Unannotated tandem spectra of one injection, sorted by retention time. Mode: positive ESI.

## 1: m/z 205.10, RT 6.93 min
188.069 673
149.024 999
130.922 749
120.007 359
116.050 176
115.050 527
91.055 469
55.936 735

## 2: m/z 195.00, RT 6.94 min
177.091 778
177.054 622
153.058 434
149.097 642
149.084 999
149.062 571
121.099 386
121.062 386
91.056 446
77.039 411

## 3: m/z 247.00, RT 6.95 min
229.119 84
172.076 209
165.119 36
130.064 999

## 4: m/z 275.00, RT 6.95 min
257.055 372
257.040 999
173.965 175
153.049 164
94.040 32

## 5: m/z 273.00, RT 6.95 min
254.874 999
211.046 454
164.879 134
72.937 89

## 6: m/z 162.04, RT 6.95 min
144.068 121
116.071 342
73.028 999
70.063 152
57.935 61
55.933 45

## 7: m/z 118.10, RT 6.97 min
100.946 35
89.938 173
76.932 42
72.937 727
71.929 219
59.073 201
58.065 999
55.934 147

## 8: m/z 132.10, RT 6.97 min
113.955 128
103.955 200
90.941 158
90.903 999
89.939 227
73.936 246
72.932 663
71.929 187
62.927 192
55.934 259

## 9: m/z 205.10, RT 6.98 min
189.966 378
188.070 376
187.095 999
149.025 724
130.925 575

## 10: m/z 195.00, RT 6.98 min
177.100 500
177.088 333
177.056 999
163.080 320
153.091 774
152.063 926
151.119 154
136.048 292
135.079 582
55.019 464

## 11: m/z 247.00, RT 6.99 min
201.040 43
172.071 404
144.054 55
144.040 92
130.064 999
91.054 44

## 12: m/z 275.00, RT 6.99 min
257.053 824
257.042 999
257.029 165
121.030 377
118.065 223

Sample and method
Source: Mus musculus
MS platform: ABI Sciex 5600 TripleTOF
Sample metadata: treatment: none (chow diet); material: serum; genotype: Ahr heterozygous (Ahr+/-); chromatography: Reversed phase; ACQUITY UPLC BEH C18 (100 x 2.1mm,1.7um)
Title: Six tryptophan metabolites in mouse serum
